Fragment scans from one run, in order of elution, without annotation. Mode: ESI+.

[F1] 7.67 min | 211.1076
[211.1074, 999]
[196.0667, 18]
[194.0823, 15]
[184.1215, 11]
[183.1164, 52]
[155.1314, 32]
[154.0358, 26]
[138.1032, 27]
[125.0349, 14]
[114.0731, 16]
[99.0465, 11]
[98.0398, 32]
[86.0792, 151]

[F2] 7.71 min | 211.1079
[211.1093, 999]
[193.7712, 13]
[183.1202, 52]
[182.1021, 16]
[175.0857, 32]
[156.1268, 17]
[155.0480, 13]
[153.0403, 69]
[138.1013, 43]
[137.0486, 27]
[127.0697, 25]
[122.0407, 28]
[114.0648, 19]
[112.9940, 17]
[110.0509, 17]
[98.0433, 126]
[87.0838, 17]
[86.0801, 85]

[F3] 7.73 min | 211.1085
[211.1086, 999]
[197.9224, 35]
[195.0127, 10]
[194.0888, 27]
[183.1177, 103]
[168.0526, 25]
[167.1301, 13]
[165.1117, 13]
[155.1270, 13]
[154.0474, 20]
[153.0376, 23]
[139.1121, 18]
[118.9458, 15]
[117.9392, 13]
[114.0693, 18]
[99.8574, 23]
[99.0441, 9]
[98.0439, 68]
[96.0649, 18]
[87.0849, 18]
[86.0811, 126]
[80.0336, 27]

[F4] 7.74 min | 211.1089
[211.1091, 999]
[194.0805, 14]
[183.1184, 166]
[169.0842, 39]
[168.1099, 33]
[154.0445, 55]
[147.0466, 22]
[139.1089, 33]
[138.1060, 93]
[138.0484, 19]
[136.0721, 23]
[135.0350, 24]
[114.0700, 72]
[98.0415, 97]
[86.0818, 160]

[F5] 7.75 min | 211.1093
[211.1092, 999]
[197.0312, 16]
[183.1197, 101]
[154.0472, 65]
[153.0302, 31]
[150.0458, 19]
[139.1282, 39]
[138.1039, 41]
[109.0798, 30]
[98.0393, 56]
[86.0829, 154]

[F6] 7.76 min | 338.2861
[338.2857, 999]
[321.2637, 337]
[304.2558, 52]
[303.2560, 186]
[282.2327, 41]
[268.2183, 49]
[237.1841, 58]
[226.1826, 36]
[212.1665, 40]
[170.1277, 36]
[156.1126, 35]
[153.1023, 39]
[149.1080, 65]
[142.1000, 75]
[135.0936, 98]
[128.0838, 69]
[125.1126, 67]
[123.0929, 56]
[121.0794, 35]
[114.0732, 88]
[111.0978, 125]
[111.0614, 55]
[100.0583, 64]
[97.0843, 211]
[97.0487, 40]
[95.0695, 89]
[83.0708, 144]
[81.0553, 51]

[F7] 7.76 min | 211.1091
[211.1105, 999]
[192.0283, 23]
[183.1217, 52]
[167.1289, 15]
[154.0463, 48]
[152.0439, 31]
[139.1083, 25]
[139.0399, 22]
[138.1023, 119]
[137.0449, 32]
[134.0307, 17]
[114.0708, 46]
[98.0433, 72]
[97.0456, 14]
[86.0822, 200]
[81.0566, 23]

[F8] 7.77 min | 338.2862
[338.2874, 999]
[322.2647, 92]
[321.2634, 217]
[303.2564, 144]
[254.2070, 64]
[251.1993, 39]
[226.1800, 40]
[212.1643, 51]
[198.1551, 52]
[191.1496, 60]
[184.1368, 41]
[181.1283, 42]
[156.1136, 39]
[149.1076, 44]
[142.1005, 59]
[135.0927, 150]
[128.0862, 122]
[125.1133, 46]
[125.0754, 52]
[123.0966, 58]
[121.0769, 79]
[114.0743, 48]
[111.0997, 39]
[97.0855, 93]
[86.0427, 39]
[85.0864, 64]
[83.0708, 144]
[81.0565, 84]

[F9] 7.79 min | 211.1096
[211.1093, 999]
[203.1170, 31]
[183.1166, 123]
[181.0976, 42]
[175.0343, 31]
[172.8757, 27]
[166.1006, 70]
[165.1164, 22]
[155.1245, 30]
[150.0484, 30]
[140.1174, 32]
[138.1080, 44]
[128.0528, 34]
[99.0479, 44]
[98.0397, 32]
[86.0811, 228]

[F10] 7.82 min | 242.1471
[242.1467, 999]
[231.8375, 87]
[226.1253, 144]
[225.1271, 718]
[223.1192, 58]
[207.1182, 76]
[201.0696, 87]
[197.1417, 79]
[197.1084, 79]
[179.1272, 94]
[170.0519, 79]
[169.0703, 65]
[166.0331, 126]
[152.1171, 105]
[142.0764, 151]
[141.0749, 429]
[126.0352, 108]
[125.0498, 133]
[120.0578, 72]
[114.0227, 50]
[113.0870, 310]
[112.0574, 105]
[91.0403, 76]
[85.0331, 144]
[84.0642, 270]

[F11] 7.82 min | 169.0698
[169.0675, 999]
[150.0831, 78]
[141.0715, 82]
[139.1036, 78]
[126.9483, 91]
[83.9900, 78]
[82.9288, 99]
[80.0820, 52]
[80.0376, 173]

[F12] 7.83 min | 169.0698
[169.0690, 999]
[141.0802, 88]
[125.1243, 50]
[122.0928, 54]
[122.0684, 73]
[122.0244, 65]
[111.0819, 73]
[110.0797, 88]

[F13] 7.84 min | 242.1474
[242.1463, 999]
[226.1255, 117]
[225.1246, 397]
[214.0796, 40]
[213.0506, 42]
[205.1648, 48]
[198.9384, 73]
[198.1384, 58]
[197.1349, 71]
[184.0294, 44]
[181.0647, 63]
[171.1080, 40]
[170.0994, 58]
[166.0663, 77]
[152.1235, 123]
[141.0798, 251]
[132.9428, 42]
[129.0240, 58]
[127.0308, 71]
[114.9380, 44]
[114.0238, 40]
[113.0877, 50]
[111.0699, 52]
[98.0453, 127]
[97.0449, 52]
[91.0386, 46]
[86.0835, 230]
[84.0670, 50]

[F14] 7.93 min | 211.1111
[211.1112, 999]
[185.1337, 15]
[184.1192, 31]
[183.1209, 102]
[169.0670, 14]
[155.1295, 27]
[154.0529, 41]
[138.1071, 34]
[137.0499, 15]
[135.0827, 21]
[129.0801, 16]
[126.0594, 22]
[122.0752, 15]
[114.0699, 30]
[111.1016, 18]
[98.0432, 64]
[86.0811, 116]

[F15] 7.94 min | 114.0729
[114.0707, 999]
[111.1436, 68]
[110.9841, 114]
[98.9875, 100]
[89.9826, 60]
[80.9822, 92]
[74.9255, 89]

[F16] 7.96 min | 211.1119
[211.1115, 999]
[185.1352, 19]
[184.1230, 21]
[184.0800, 26]
[183.1272, 33]
[183.1087, 19]
[158.0056, 24]
[155.0490, 30]
[154.0496, 66]
[152.0452, 29]
[150.0431, 30]
[138.1096, 21]
[137.0866, 20]
[130.0635, 32]
[127.0674, 29]
[126.1033, 23]
[126.0621, 28]
[114.0775, 23]
[113.0522, 34]
[109.0808, 30]
[98.0784, 19]
[98.0449, 40]
[97.0500, 19]
[86.0823, 99]

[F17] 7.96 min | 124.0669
[124.0656, 999]
[107.0363, 36]
[97.0586, 29]
[83.0473, 48]

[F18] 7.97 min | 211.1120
[211.1137, 999]
[194.0918, 12]
[192.0363, 22]
[183.1196, 51]
[170.1755, 23]
[166.0327, 19]
[165.1102, 20]
[154.0493, 22]
[153.0520, 38]
[150.0975, 20]
[138.1068, 75]
[115.0368, 20]
[114.0750, 26]
[98.0424, 81]
[86.0830, 184]
[84.0693, 43]

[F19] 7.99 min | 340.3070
[340.3062, 999]
[338.2848, 11]
[335.9744, 6]
[321.1599, 8]
[269.0068, 10]
[231.0897, 9]
[218.8273, 6]
[217.0703, 8]
[211.0501, 9]
[206.0675, 8]
[205.1732, 9]
[200.1774, 9]
[163.1177, 7]
[125.0764, 16]
[113.0752, 11]
[112.0969, 11]
[111.0873, 6]
[97.0513, 11]
[89.0644, 11]
[88.0612, 135]
[83.0750, 6]

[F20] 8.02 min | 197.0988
[197.1002, 999]
[170.1189, 17]
[169.1116, 105]
[169.0487, 14]
[154.0971, 17]
[154.0512, 51]
[153.1154, 23]
[138.0462, 21]
[136.0693, 12]
[129.0851, 14]
[125.0922, 9]
[124.0927, 14]
[121.0784, 23]
[105.0516, 19]
[100.0580, 14]
[99.0459, 18]
[98.0464, 51]

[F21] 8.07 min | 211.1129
[211.1138, 999]
[186.9578, 13]
[184.1284, 41]
[183.1208, 16]
[180.0294, 15]
[170.1194, 13]
[168.0462, 16]
[158.0103, 18]
[155.1284, 38]
[154.0477, 14]
[145.0140, 20]
[142.0844, 17]
[138.1080, 66]
[137.0506, 13]
[135.0916, 18]
[122.0622, 22]
[119.0442, 13]
[114.0677, 22]
[98.0554, 38]
[98.0276, 22]
[87.0865, 28]
[86.0831, 225]

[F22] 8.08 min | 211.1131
[211.1137, 999]
[186.1452, 23]
[183.1200, 142]
[168.1227, 23]
[156.1194, 20]
[155.1257, 25]
[154.0499, 56]
[153.0443, 14]
[127.0721, 18]
[122.0510, 13]
[117.0362, 24]
[114.0746, 42]
[98.0446, 172]
[87.0850, 31]
[86.0854, 122]

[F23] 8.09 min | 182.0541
[182.0555, 999]
[164.1347, 72]
[164.0814, 115]
[164.0426, 131]
[163.0402, 68]
[156.0442, 87]
[155.9529, 81]
[155.1009, 59]
[153.1202, 187]
[152.0697, 53]
[140.0518, 68]
[138.0359, 93]
[137.0586, 56]
[136.0803, 93]
[120.0612, 159]
[111.0746, 62]
[99.0290, 72]
[97.0598, 75]
[86.0818, 93]

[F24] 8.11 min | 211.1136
[211.1133, 999]
[209.0958, 30]
[187.1041, 13]
[186.1102, 30]
[184.1248, 33]
[183.1256, 95]
[183.1045, 18]
[168.2143, 17]
[167.8174, 14]
[166.1098, 41]
[165.1143, 31]
[164.1015, 19]
[155.0544, 36]
[154.0511, 45]
[138.1078, 31]
[137.0874, 37]
[136.0798, 17]
[125.0634, 33]
[114.0680, 36]
[111.0511, 32]
[99.0321, 34]
[98.0456, 144]
[97.0496, 26]
[86.0828, 195]

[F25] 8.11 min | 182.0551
[182.0532, 999]
[167.0572, 81]
[164.0484, 304]
[155.0966, 71]
[153.1086, 101]
[152.0726, 54]
[141.0555, 74]
[140.9275, 81]
[140.0498, 78]
[139.9488, 122]
[138.1075, 81]
[138.0524, 51]
[127.1027, 74]
[123.1070, 98]
[123.0288, 61]
[101.9345, 61]
[93.0551, 88]

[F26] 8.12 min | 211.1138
[211.1146, 999]
[194.1660, 17]
[185.1349, 28]
[184.1270, 23]
[183.1256, 88]
[169.0530, 20]
[154.0526, 60]
[142.9696, 25]
[135.0992, 18]
[125.0563, 45]
[114.0745, 61]
[98.0453, 58]
[86.0817, 133]
[84.0672, 21]

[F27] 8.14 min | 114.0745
[114.0745, 999]
[110.9429, 73]
[99.9879, 97]
[98.9996, 144]

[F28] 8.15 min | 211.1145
[211.1146, 999]
[184.1266, 14]
[183.1285, 29]
[178.9860, 18]
[172.0639, 21]
[168.1192, 19]
[166.0978, 17]
[154.0493, 14]
[153.0354, 10]
[150.0458, 12]
[139.1102, 19]
[138.1041, 38]
[137.0700, 14]
[129.0284, 17]
[127.0653, 18]
[126.0713, 18]
[114.0727, 15]
[114.0503, 25]
[107.0716, 19]
[100.0612, 14]
[98.0461, 102]
[94.0490, 16]
[86.0817, 188]

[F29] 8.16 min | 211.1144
[211.1136, 999]
[192.0803, 20]
[183.1225, 65]
[169.0493, 12]
[168.0284, 23]
[155.0597, 19]
[154.0541, 34]
[153.0506, 29]
[152.1064, 15]
[150.1065, 21]
[147.0692, 21]
[138.1068, 14]
[121.0596, 19]
[114.0757, 25]
[114.0558, 15]
[98.0471, 27]
[86.0821, 146]
[83.0379, 20]

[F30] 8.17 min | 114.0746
[114.0738, 999]
[107.9952, 147]
[98.9906, 160]
[96.0660, 111]
[74.9223, 86]

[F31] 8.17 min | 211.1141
[211.1142, 999]
[194.0933, 40]
[184.1348, 26]
[183.1235, 70]
[170.1458, 18]
[165.1139, 14]
[155.0595, 24]
[154.0725, 21]
[154.0498, 116]
[138.1090, 54]
[114.0748, 36]
[107.0704, 18]
[99.0458, 26]
[97.0862, 19]
[86.0834, 156]
[83.0736, 18]

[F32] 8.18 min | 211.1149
[211.1145, 999]
[183.1221, 101]
[169.0520, 21]
[167.0692, 17]
[155.1299, 37]
[154.0512, 40]
[152.0558, 13]
[147.0736, 22]
[145.0187, 17]
[138.1057, 53]
[137.0511, 21]
[114.0717, 23]
[114.0113, 20]
[113.0531, 22]
[98.0451, 109]
[86.0839, 162]

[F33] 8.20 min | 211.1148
[211.1143, 999]
[209.1000, 16]
[193.1054, 21]
[184.1254, 17]
[183.1257, 90]
[167.1340, 18]
[166.0971, 24]
[156.0580, 17]
[155.1319, 50]
[154.0509, 89]
[153.0406, 34]
[151.0993, 17]
[150.0659, 31]
[140.0071, 20]
[139.9066, 12]
[138.1041, 50]
[128.0723, 28]
[127.0671, 19]
[114.0757, 22]
[98.0453, 74]
[86.0834, 261]

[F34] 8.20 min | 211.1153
[211.1151, 999]
[195.0249, 23]
[194.0854, 51]
[193.1063, 20]
[193.0552, 10]
[192.1072, 16]
[188.0409, 25]
[185.1410, 41]
[184.1169, 34]
[183.1261, 82]
[155.1308, 23]
[155.0628, 22]
[154.0525, 115]
[152.0551, 24]
[147.0732, 28]
[138.1047, 40]
[127.0690, 48]
[123.0228, 24]
[122.0692, 33]
[114.0793, 51]
[114.0355, 19]
[99.0501, 29]
[98.0478, 63]
[96.0674, 21]
[86.0826, 231]

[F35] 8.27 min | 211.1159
[211.1155, 999]
[209.0987, 13]
[184.1270, 47]
[183.1284, 24]
[170.1655, 21]
[169.9238, 24]
[154.0561, 65]
[141.0845, 19]
[139.1131, 28]
[138.1208, 23]
[127.0608, 30]
[114.0726, 25]
[110.0436, 39]
[109.0893, 19]
[101.0811, 22]
[98.0466, 62]
[97.9015, 20]
[87.0879, 21]
[86.0835, 141]
[84.0346, 21]

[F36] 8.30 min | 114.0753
[114.0747, 999]
[108.9967, 171]
[98.9927, 146]
[96.0699, 56]
[92.9347, 107]
[90.9360, 54]
[84.0763, 77]
[81.0443, 59]
[79.0441, 74]

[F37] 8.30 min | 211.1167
[211.1158, 999]
[194.0952, 24]
[193.1097, 14]
[189.9367, 22]
[183.1240, 67]
[182.0892, 21]
[172.9570, 19]
[168.1158, 17]
[155.0553, 9]
[154.1225, 20]
[154.0520, 90]
[153.0397, 18]
[141.0378, 28]
[140.1247, 16]
[138.1077, 22]
[129.0686, 37]
[127.0741, 18]
[122.0418, 17]
[121.0498, 17]
[114.0764, 29]
[98.0451, 119]
[97.0828, 15]
[87.0877, 19]
[86.0847, 161]

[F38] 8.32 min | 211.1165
[211.1177, 999]
[195.1105, 35]
[195.0708, 19]
[183.1287, 43]
[171.0913, 13]
[168.0531, 22]
[167.1297, 33]
[166.0981, 22]
[156.1174, 23]
[154.0559, 56]
[146.0932, 25]
[138.1097, 19]
[114.0742, 79]
[98.0452, 87]
[87.0842, 26]
[86.0840, 303]

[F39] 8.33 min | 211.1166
[211.1174, 999]
[192.0831, 29]
[188.9420, 22]
[183.1298, 112]
[183.1057, 25]
[168.1133, 24]
[155.0456, 29]
[154.0744, 35]
[154.0547, 46]
[153.0471, 30]
[151.0915, 34]
[151.0536, 53]
[139.1132, 29]
[138.1065, 65]
[137.0511, 28]
[136.0127, 24]
[127.0741, 38]
[121.0839, 28]
[114.0731, 74]
[98.1166, 16]
[98.0901, 25]
[98.0456, 160]
[86.0838, 199]
[76.9955, 24]

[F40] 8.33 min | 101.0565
[101.0576, 999]
[97.9960, 227]

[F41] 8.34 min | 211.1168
[211.1152, 999]
[195.0814, 16]
[192.0947, 26]
[183.1273, 91]
[172.0705, 12]
[170.1872, 25]
[166.1019, 29]
[154.0529, 60]
[153.0518, 18]
[140.1317, 20]
[139.1139, 20]
[138.1084, 18]
[136.0742, 27]
[135.1005, 18]
[114.0755, 26]
[106.0370, 9]
[99.0509, 20]
[98.0472, 19]
[86.0834, 147]

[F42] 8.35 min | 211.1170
[211.1165, 999]
[209.0914, 22]
[195.0987, 19]
[185.0602, 26]
[184.1307, 20]
[183.1323, 58]
[178.0289, 16]
[168.1353, 25]
[168.1149, 30]
[166.1003, 14]
[156.0507, 31]
[155.1321, 39]
[155.0611, 27]
[152.1163, 18]
[140.1797, 17]
[140.1246, 38]
[138.1073, 75]
[127.0712, 19]
[114.0777, 77]
[111.0452, 18]
[98.0469, 43]
[86.0839, 210]

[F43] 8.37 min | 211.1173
[211.1166, 999]
[192.0422, 17]
[183.1250, 58]
[177.0691, 19]
[169.1437, 22]
[169.0596, 17]
[168.1200, 17]
[167.1327, 14]
[166.0903, 24]
[165.0675, 13]
[156.1374, 23]
[155.1380, 46]
[154.0565, 34]
[140.1152, 18]
[138.1095, 48]
[138.0885, 23]
[127.0703, 21]
[114.0726, 51]
[111.0732, 22]
[98.0470, 50]
[86.0849, 219]
[86.0625, 18]

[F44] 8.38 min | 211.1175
[211.1179, 999]
[185.1319, 20]
[184.1265, 16]
[183.1259, 70]
[170.1662, 12]
[166.0905, 11]
[154.0570, 81]
[150.0558, 13]
[140.1301, 26]
[138.1095, 24]
[137.0830, 18]
[127.0658, 9]
[123.0621, 21]
[114.0785, 11]
[98.0452, 71]
[89.0468, 20]
[87.0938, 17]
[86.0852, 174]

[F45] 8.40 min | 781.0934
[781.0947, 999]
[447.0727, 48]
[446.0637, 90]
[445.0697, 89]
[431.0353, 67]
[430.0354, 59]
[429.0349, 45]
[373.0562, 88]
[372.0558, 181]
[371.0598, 146]
[360.9875, 35]
[358.0270, 43]
[357.0262, 60]
[356.0278, 137]
[355.0305, 156]
[301.0216, 67]
[300.0253, 48]
[299.0288, 135]
[298.0464, 53]
[297.0472, 44]
[285.9747, 55]
[284.9753, 97]
[283.0088, 41]
[226.0157, 74]
[225.0144, 120]
[224.0349, 48]
[223.0364, 138]
[149.0267, 34]

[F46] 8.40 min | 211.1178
[211.1178, 999]
[184.1274, 48]
[183.1295, 34]
[182.0350, 30]
[177.0805, 39]
[170.1615, 29]
[166.1222, 21]
[165.0847, 17]
[155.1358, 42]
[155.0575, 24]
[154.0535, 24]
[140.1272, 50]
[138.1106, 29]
[127.0671, 19]
[115.0696, 21]
[114.0802, 43]
[111.0295, 29]
[99.0456, 21]
[98.0454, 44]
[94.0550, 30]
[87.0861, 20]
[86.0839, 255]

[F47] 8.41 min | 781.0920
[781.0919, 999]
[505.0396, 36]
[504.0414, 51]
[447.0492, 53]
[446.0660, 75]
[445.0667, 66]
[431.0390, 48]
[430.0360, 52]
[400.9942, 38]
[374.0618, 32]
[373.0546, 160]
[372.0595, 215]
[371.0552, 127]
[358.9862, 31]
[357.0188, 55]
[356.0281, 84]
[355.0201, 170]
[301.0200, 43]
[300.0278, 97]
[299.0265, 127]
[297.0450, 39]
[286.9740, 32]
[284.9772, 57]
[266.9619, 39]
[226.0104, 33]
[225.0188, 71]
[223.0361, 73]
[149.0258, 31]

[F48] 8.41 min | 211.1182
[211.1183, 999]
[193.0506, 24]
[183.1280, 26]
[177.1029, 26]
[155.1405, 31]
[154.0554, 23]
[153.0478, 43]
[138.1163, 28]
[138.0973, 24]
[135.1526, 27]
[127.0724, 31]
[126.1149, 21]
[126.0367, 27]
[123.0994, 20]
[114.0750, 72]
[107.0616, 38]
[99.0783, 16]
[99.0526, 26]
[98.0495, 128]
[95.0680, 31]
[87.0886, 22]
[86.0851, 165]

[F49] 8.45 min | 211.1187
[211.1188, 999]
[195.0756, 14]
[185.1480, 18]
[185.0970, 17]
[183.1290, 79]
[167.1320, 29]
[167.0614, 18]
[166.1019, 16]
[165.1192, 20]
[154.0760, 21]
[154.0529, 14]
[154.0311, 17]
[153.0460, 10]
[140.1267, 14]
[138.1128, 45]
[137.0866, 20]
[127.0703, 21]
[124.0617, 17]
[114.0766, 55]
[100.0570, 24]
[99.0790, 17]
[98.0475, 53]
[86.0846, 174]
[81.0231, 17]

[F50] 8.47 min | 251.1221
[251.1213, 999]
[207.1630, 77]
[206.1080, 64]
[178.1129, 141]
[167.9389, 42]
[166.0443, 99]
[166.0181, 42]
[164.0596, 64]
[163.0542, 67]
[156.0599, 102]
[130.0511, 157]
[124.0569, 51]
[123.0262, 115]
[110.0576, 349]
[95.0499, 109]
[94.0414, 90]
[93.0311, 77]
[86.0762, 93]
[83.0486, 80]
[81.0334, 77]

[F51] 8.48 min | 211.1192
[211.1197, 999]
[185.1414, 20]
[184.1302, 39]
[183.1510, 18]
[183.1257, 79]
[171.0948, 23]
[169.0794, 19]
[168.0584, 21]
[155.1416, 47]
[155.0485, 16]
[154.0555, 116]
[153.0680, 15]
[151.0873, 32]
[150.0474, 17]
[138.1116, 126]
[136.1043, 20]
[126.1111, 17]
[114.0769, 35]
[111.0653, 13]
[98.0446, 57]
[86.0855, 291]

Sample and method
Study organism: Escherichia coli
MS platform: maXis 4G
Sample: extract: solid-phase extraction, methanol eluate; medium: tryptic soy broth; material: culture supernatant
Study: AMG Bloom Attack
Keywords: bacteria, cultures, bloom
Accession: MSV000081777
